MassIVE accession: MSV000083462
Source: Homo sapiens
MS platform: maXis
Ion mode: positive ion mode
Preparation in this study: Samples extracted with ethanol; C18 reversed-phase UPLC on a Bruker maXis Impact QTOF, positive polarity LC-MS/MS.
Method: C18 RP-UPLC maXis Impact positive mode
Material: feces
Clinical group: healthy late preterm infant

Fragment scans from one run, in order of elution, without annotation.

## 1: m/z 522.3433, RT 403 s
strong (>30%): 184.0695
medium (5-30%): 104.1052 105.0311 124.9977 163.0718 185.0721 339.2814 503.1238 522.3444
weak (<5%): 86.0947 106.0360 125.0941 145.0961 149.0932 164.0743 215.0172 258.1046 287.0912 340.2872 348.1007 362.1191 399.0941 475.0984 487.1495 504.1210 504.3297 519.3115 520.3235

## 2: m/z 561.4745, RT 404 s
strong (>30%): 561.4749
medium (5-30%): 95.0833 97.1011 109.0982 121.0993 125.0937 163.0712 227.1232 279.2258 293.2405 307.2547 321.2704 391.3477 405.3619 419.3775 449.3542 463.3647 543.4642 559.3682
weak (<5%): 81.0686 93.0685 135.1152 137.1305 151.1439 165.1591 195.1313 237.1794 544.4675

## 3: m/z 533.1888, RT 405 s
strong (>30%): 105.0313 163.0716 362.1194 399.1020 503.1259
medium (5-30%): 106.0344 149.0563 164.0748 197.0072 215.0174 301.1024 363.1229 381.0914 400.1057 504.1295 505.1316 521.1359 522.1382
weak (<5%): 178.9978 209.0603 240.0852 249.0904 295.0787 313.0883 319.0405 341.0603 359.0715 382.0947

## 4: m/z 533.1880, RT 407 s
strong (>30%): 105.0312 163.0715 362.1189 399.1017 503.1256
medium (5-30%): 106.0348 149.0560 164.0746 197.0077 215.0172 301.1023 319.0415 363.1219 381.0919 400.1039 504.1288 521.1365 522.1380
weak (<5%): 178.9967 209.0599 240.0849 249.0905 261.0711 295.0784 302.1039 313.0868 382.0957 505.1307

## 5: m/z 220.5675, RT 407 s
strong (>30%): 105.0318 178.9981 197.0065 215.0179
medium (5-30%): 77.0388 95.0484 106.0354 116.9964 150.9815 160.9888 163.0711 168.9917 212.9762
weak (<5%): 165.9893 180.0000 183.9982 196.9574 198.0108 216.0195

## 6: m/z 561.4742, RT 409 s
strong (>30%): 561.4739
medium (5-30%): 95.0835 109.0987 293.2399 307.2553 321.2717 405.3606 419.3763 433.3916 449.3521 543.4631 559.3677
weak (<5%): 83.0848 123.1138 135.1137 137.1278 195.1328 209.1470 279.2272 308.2604 319.2551 391.3487 431.3438 431.3811 435.3361 463.3658 525.4540 544.4673

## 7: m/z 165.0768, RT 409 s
strong (>30%): 95.0471 105.0329
medium (5-30%): 77.0377 106.0361
weak (<5%): 78.0411 96.0500

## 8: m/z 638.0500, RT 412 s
strong (>30%): 133.0832 337.1974 355.2066
medium (5-30%): 89.0580 102.0652 121.0618 144.0740 147.0777 165.0865 166.0872 177.1083 184.0688 188.0983 221.1336 247.1993 291.2261 319.1866 337.0982 338.2008 356.2100 363.1692 365.1281 373.2168 407.1935 451.2184 495.2440 635.4208
weak (<5%): 124.0770

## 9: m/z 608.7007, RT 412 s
strong (>30%): 89.0583 121.0616 133.0826 144.0740 177.1078 247.1996 451.2211 605.4091 606.4139
medium (5-30%): 85.0995 87.0420 102.0652 124.0782 146.0916 147.0765 163.1094 165.0884 166.0862 188.1008 191.1031 210.1137 221.1338 248.2040 291.2251 363.1686 407.1943 495.2442

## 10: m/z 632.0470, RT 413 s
strong (>30%): 89.0586 133.0831 177.1082 247.2004 337.1965 355.2063
medium (5-30%): 87.0425 102.0660 121.0627 124.0781 134.0869 144.0747 146.0918 147.0768 155.0968 165.0884 166.0856 221.1332 291.2259 292.2296 319.1868 337.0971 338.2008 373.2162 407.1967 451.2196 495.2461 629.4120

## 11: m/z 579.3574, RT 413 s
strong (>30%): 89.0598 121.0636 133.0851 177.1109 247.2043 451.2253
medium (5-30%): 73.0296 85.1009 102.0673 124.0804 144.0762 146.0930 147.0795 149.0948 165.0897 166.0880 188.1017 221.1369 248.2061 291.2290 363.1736 407.2027 452.2353 495.2529

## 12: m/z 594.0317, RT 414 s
strong (>30%): 89.0596 121.0646 133.0849 144.0755 177.1112 247.2033 407.2014 451.2261
medium (5-30%): 85.1020 87.0442 102.0675 124.0798 135.0811 146.0926 147.0784 163.1105 165.0894 166.0896 175.0960 188.1019 221.1363 291.2305 363.1746 495.2527 591.3931

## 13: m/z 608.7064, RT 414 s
strong (>30%): 89.0594 133.0854 605.4190 606.4214
medium (5-30%): 85.1012 87.0441 102.0677 121.0631 124.0804 144.0762 147.0780 149.0944 165.0896 166.0892 177.1108 221.1351 247.2029 291.2296 363.1757 407.1989 451.2233 495.2498
weak (<5%): 80.0548 146.0930 188.1024 210.1149 292.2352 539.2728

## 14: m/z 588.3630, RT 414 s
strong (>30%): 89.0592 121.0638 133.0850 177.1118 247.2041
medium (5-30%): 73.0288 80.0555 85.1006 87.0441 102.0667 124.0813 144.0755 146.0938 147.0786 149.0934 165.0901 166.0904 175.0926 221.1368 248.2059 291.2295 363.1729 407.2000 408.2028 451.2276 452.2348 495.2529 496.2535

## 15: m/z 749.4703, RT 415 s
strong (>30%): 89.0614 133.0875 177.1141 247.2078 291.2342 746.4482 746.9525
medium (5-30%): 85.1032 87.0453 102.0690 121.0661 124.0825 134.0908 144.0789 146.0956 147.0823 155.1009 165.0932 166.0922 188.1054 221.1411 232.1338 248.2125 292.2383 407.2084 451.2326 495.2605 747.4595

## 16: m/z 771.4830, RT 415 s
strong (>30%): 771.4716
medium (5-30%): 89.0612 133.0874 144.0787 166.0928 177.1141 247.2084 291.2343 768.4609 768.9716 769.4808
weak (<5%): 87.0459 102.0690 121.0662 124.0820 146.0963 147.0823 155.1013 165.0923 188.1053 210.1200 221.1411 248.2118 292.2370 407.2077 451.2349 495.2610 769.9785

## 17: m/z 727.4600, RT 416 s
strong (>30%): 89.0614 133.0874 177.1138 247.2081 291.2351 724.4350 724.9400
medium (5-30%): 85.1029 87.0453 102.0695 121.0663 124.0823 144.0786 146.0957 147.0825 149.0968 155.1018 165.0923 166.0923 188.1059 210.1199 221.1408 248.2113 292.2380 407.2091 451.2342 495.2610 725.4438

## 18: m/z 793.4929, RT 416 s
strong (>30%): 793.4850
medium (5-30%): 89.0613 133.0874 144.0786 166.0919 177.1143 247.2079 291.2348 790.4758 790.9860 791.4968
weak (<5%): 87.0456 102.0688 121.0656 124.0825 146.0955 147.0825 165.0930 175.0986 188.1055 210.1203 221.1409 242.2871 248.2122 292.2370 407.2081 451.2350 495.2595

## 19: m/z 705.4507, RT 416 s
strong (>30%): 89.0621 133.0886 177.1157 247.2100 291.2378 702.4276 702.9299
medium (5-30%): 80.0567 85.1034 102.0699 121.0673 124.0834 144.0797 146.0972 147.0833 155.1019 165.0940 166.0941 188.1070 221.1421 248.2137 292.2403 365.1427 407.2101 451.2379 495.2663 703.4324 703.9330

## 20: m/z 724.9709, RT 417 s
strong (>30%): 89.0621 133.0887 177.1157 247.2101 291.2379
medium (5-30%): 85.1042 87.0460 102.0700 121.0675 124.0828 134.0916 144.0801 146.0977 147.0832 149.0992 155.1023 165.0949 166.0932 175.1004 188.1078 209.1211 221.1421 248.2143 273.2268 292.2420 407.2105 451.2383 495.2657

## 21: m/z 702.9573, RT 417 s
strong (>30%): 89.0622 121.0672 133.0883 177.1160 247.2105 291.2377
medium (5-30%): 85.1038 87.0466 102.0697 124.0834 144.0800 146.0979 147.0835 149.0993 155.1020 165.0943 166.0941 175.1007 188.1075 210.1222 221.1435 248.2137 292.2409 363.1853 365.1428 407.2125 451.2378 495.2655

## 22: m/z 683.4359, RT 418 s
strong (>30%): 683.4271
medium (5-30%): 89.0624 133.0893 177.1164 247.2117 291.2388 680.4183 680.9207
weak (<5%): 85.1035 87.0469 102.0705 121.0680 124.0843 144.0810 146.0972 147.0841 149.0990 165.0951 166.0946 188.1068 221.1435 248.2144 363.1886 407.2137 451.2401 495.2693 681.4229 681.9246

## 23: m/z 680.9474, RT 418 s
strong (>30%): 89.0624 121.0680 133.0893 177.1166 247.2119 291.2389 365.1451
medium (5-30%): 85.1042 87.0466 102.0704 124.0841 144.0807 146.0983 147.0844 149.0996 155.1035 165.0953 166.0949 175.1009 188.1083 221.1437 248.2145 292.2428 337.1119 407.2143 451.2425 495.2687 677.4594

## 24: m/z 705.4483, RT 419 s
strong (>30%): 705.4403
medium (5-30%): 89.0626 133.0892 177.1166 247.2119 291.2390 702.4327 702.9341
weak (<5%): 87.0467 102.0706 121.0674 124.0843 144.0805 147.0841 149.0990 165.0953 166.0948 188.1086 221.1442 248.2152 292.2410 363.1842 365.1445 407.2129 451.2407 495.2677 703.4338 703.9381

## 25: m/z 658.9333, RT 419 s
strong (>30%): 89.0624 121.0680 133.0894 177.1159 247.2112 291.2385
medium (5-30%): 85.1041 87.0463 102.0698 124.0836 131.0730 144.0812 146.0982 147.0840 149.1000 165.0953 166.0946 175.1007 188.1086 210.1237 221.1432 248.2151 273.2284 292.2418 363.1849 407.2136 451.2405 495.2672

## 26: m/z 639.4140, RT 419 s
strong (>30%): 89.0624 121.0678 133.0890 177.1164 247.2119 291.2393 636.3892 636.8919 637.3937
medium (5-30%): 85.1040 87.0474 102.0700 124.0840 135.0847 144.0804 147.0845 149.1003 165.0955 166.0944 188.1083 221.1436 248.2130 292.2412 363.1854 407.2136 451.2400 495.2661 637.8941

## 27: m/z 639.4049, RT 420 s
strong (>30%): 639.3981
medium (5-30%): 89.0625 121.0678 133.0889 177.1158 247.2107 636.3890 636.8915
weak (<5%): 85.1041 87.0468 102.0707 124.0837 135.0840 144.0804 147.0832 149.0998 165.0948 166.0951 188.1073 221.1432 248.2154 291.2379 363.1858 407.2123 451.2391 495.2686 637.3921 637.8948

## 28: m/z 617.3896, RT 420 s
strong (>30%): 617.3842
medium (5-30%): 89.0618 121.0675 133.0888 247.2105 540.0184 614.3746 614.8771
weak (<5%): 85.1039 102.0703 124.0839 144.0801 147.0842 165.0938 166.0933 177.1166 248.2152 291.2379 319.2306 407.2140 451.2405 455.9946 476.0049 477.9993 495.2647 558.0300 615.3791 615.8802

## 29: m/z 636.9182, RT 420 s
strong (>30%): 89.0623 121.0678 133.0889 144.0807 177.1160 247.2110 291.2385
medium (5-30%): 85.1040 102.0712 124.0842 147.0840 149.0993 155.1030 165.0945 166.0939 175.1018 188.1076 221.1431 248.2145 292.2397 337.1128 363.1861 407.2120 451.2395 495.2650 633.4318 634.4342

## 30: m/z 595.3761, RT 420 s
strong (>30%): 595.3703
medium (5-30%): 89.0623 133.0890 247.2113 592.3616 592.8636 593.3649
weak (<5%): 85.1042 102.0699 121.0680 124.0832 144.0810 147.0839 149.1002 155.1042 165.0939 166.0945 177.1162 188.1086 221.1418 248.2114 291.2386 363.1862 407.2145 408.2145 451.2412 495.2667 593.8665

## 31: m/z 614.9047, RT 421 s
strong (>30%): 133.0891 319.2317
medium (5-30%): 85.1040 89.0625 121.0672 144.0806 147.0838 149.0995 165.0952 166.0944 177.1161 247.2110 248.2146 291.2390 320.2362 407.2129 451.2394 495.2676
weak (<5%): 87.0460 102.0700 124.0849 135.0836 155.1046 163.1151 188.1073 221.1422 292.2421 363.1848

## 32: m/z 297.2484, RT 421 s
strong (>30%): 95.0877 169.1258
medium (5-30%): 67.0573 79.0569 81.0726 83.0883 93.0726 107.0881 109.1036 121.1038 127.1139 135.1194 153.1303 155.1466 170.1286 279.2379
weak (<5%): 91.0562 113.0622 119.0881 123.1195 131.0874 133.1052 137.0986 137.1357 149.1361 169.1621 181.1624 251.2412

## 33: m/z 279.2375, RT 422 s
strong (>30%): 81.0721 95.0883 109.1040 169.1256
medium (5-30%): 67.0580 79.0567 83.0538 91.0563 93.0711 97.0667 107.0887 110.1056 113.0630 119.0889 121.1038 123.1196 131.0915 135.1201 137.0995 145.1047 147.1199 149.0258 155.1465 161.1336 170.1280 173.1385 261.2276 279.2362

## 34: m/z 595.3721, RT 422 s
strong (>30%): 595.3699
medium (5-30%): 89.0620 121.0674 133.0891 177.1162 247.2097 592.3606 592.8601
weak (<5%): 85.1035 102.0695 124.0832 135.0820 144.0805 147.0833 149.0994 155.1032 165.0948 166.0935 169.1258 221.1424 279.2380 291.2379 297.2462 407.2128 451.2405 495.2673 593.3656 593.8704

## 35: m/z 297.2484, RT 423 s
strong (>30%): 81.0722 95.0878 169.1262 183.1420
medium (5-30%): 67.0573 69.0723 79.0564 91.0566 93.0724 97.1038 107.0873 109.1034 121.1036 123.1188 127.1149 131.0890 135.1203 137.1348 139.1153 149.1354 151.1509 155.1463 169.1621 170.1302 181.1627 184.1458 251.2426 279.2380

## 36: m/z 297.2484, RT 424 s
strong (>30%): 169.1620 183.1416
medium (5-30%): 81.0725 93.0720 95.0877 107.0874 109.1038 121.1038 135.1196 153.1307 169.1258 184.1452 251.2415
weak (<5%): 67.0564 69.0726 79.0564 83.0879 91.0565 97.0671 97.1039 113.0623 123.1184 127.0783 141.1304 149.1355 151.1516 252.2463 279.2365

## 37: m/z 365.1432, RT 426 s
strong (>30%): 365.1431
medium (5-30%): 109.1032 241.2207 243.1053 353.2040

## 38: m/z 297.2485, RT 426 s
strong (>30%): 93.0725 95.0883 107.0881 109.1038 135.1197 153.1305 169.1620 183.1417
medium (5-30%): 69.0725 79.0567 81.0724 83.0514 83.0880 91.0570 97.0668 97.1032 111.0830 121.1041 123.1193 141.1296 149.1354 151.1503 154.1341 181.1629 184.1442 233.2306 251.2423 279.2382

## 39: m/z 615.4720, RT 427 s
strong (>30%): 319.2309
medium (5-30%): 320.2346
weak (<5%): 89.0621 133.0888 321.2350

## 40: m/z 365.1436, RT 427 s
strong (>30%): 365.1445
medium (5-30%): 105.0353 241.2213 243.1036 362.7396
weak (<5%): 163.0323 207.0578 363.2483

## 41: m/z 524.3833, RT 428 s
strong (>30%): 184.0777
medium (5-30%): 104.1098 125.0029 185.0809 341.3126 524.3834
weak (<5%): 86.0994 258.1154 342.3164 506.3731

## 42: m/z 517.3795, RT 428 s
strong (>30%): 517.3835
medium (5-30%): 133.0886
weak (<5%): 89.0624 97.1042 102.0708 124.0863 125.0994 144.0801 155.1049 166.0918 177.1166 189.1168 221.1436 227.1325 245.1436 251.0869 275.1152 277.1010 289.1645 333.1983 449.1768 494.3186 515.3307

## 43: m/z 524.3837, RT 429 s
strong (>30%): 184.0779
medium (5-30%): 104.1098 125.0033 185.0808 341.3130 524.3840
weak (<5%): 86.0990 133.0896 258.1155 342.3148 506.3709 521.3215

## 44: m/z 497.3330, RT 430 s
strong (>30%): 497.3328
medium (5-30%): 89.0632 133.0902 241.2213 494.3228 494.8252 495.3275
weak (<5%): 71.0872 85.1034 87.0460 102.0706 121.0664 124.0850 144.0812 177.1178 184.0782 196.0903 221.1462 251.0893 289.1721 319.1446 333.1935 340.2253 433.1957 472.3068 495.8256

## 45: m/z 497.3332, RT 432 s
strong (>30%): 497.3310
medium (5-30%): 89.0624 133.0896 494.3242 494.8246 495.3281
weak (<5%): 85.1020 87.0489 102.0709 117.0932 124.0850 144.0800 166.0965 177.1148 241.2210 251.0865 289.1705 319.1411 333.1959 375.2070 377.2193 419.2398 472.8018 495.8260

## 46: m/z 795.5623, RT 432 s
strong (>30%): 795.5632
weak (<5%): 89.0620 133.0881 792.6116 793.5478

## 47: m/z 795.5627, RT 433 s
strong (>30%): 795.5626
weak (<5%): 89.0621 133.0882 177.1171 792.6108 793.5453

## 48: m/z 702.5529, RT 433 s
strong (>30%): 89.0625 133.0889 177.1164 702.5526
medium (5-30%): 85.1034 111.1189 113.1354 117.0946 134.0918 175.1020 183.2154 221.1434 265.1696 271.2696 315.2958 503.3172 685.5247 686.5305
weak (<5%): 71.0888 87.0465 90.0660 99.1189 125.1366 127.1509 131.0732 178.1212 283.1794 365.1440

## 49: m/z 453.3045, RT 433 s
strong (>30%): 450.2961 450.7978 453.3036
medium (5-30%): 89.0624 133.0896 451.2978
weak (<5%): 71.0888 85.1036 95.0887 102.0683 124.0841 131.0716 134.0939 144.0799 147.1190 151.0781 177.1156 207.0579 221.1423 233.0763 240.1188 241.2233 251.0625 251.0840 275.1151 277.1042 428.2811 451.8020

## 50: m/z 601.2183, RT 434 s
strong (>30%): 601.2181
medium (5-30%): 133.0886 233.0837 381.1038 382.1069 479.1794
weak (<5%): 87.0472 89.0623 105.0364 144.0834 149.0636 151.0699 163.0802 177.1168 178.1203 221.1442 234.0855 261.1183 261.2248 383.1078 409.1364 421.1355 480.1833 481.1851 598.4980 599.3727

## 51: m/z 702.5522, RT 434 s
strong (>30%): 89.0622 133.0893 177.1163 702.5519
medium (5-30%): 71.0885 85.1038 87.0463 99.1197 111.1199 113.1355 117.0934 127.1507 131.0740 134.0926 183.2152 221.1438 265.1703 271.2699 315.2971 503.3175 685.5270 686.5284
weak (<5%): 107.0745 161.1199 175.1026 178.1193 227.2412 309.1982
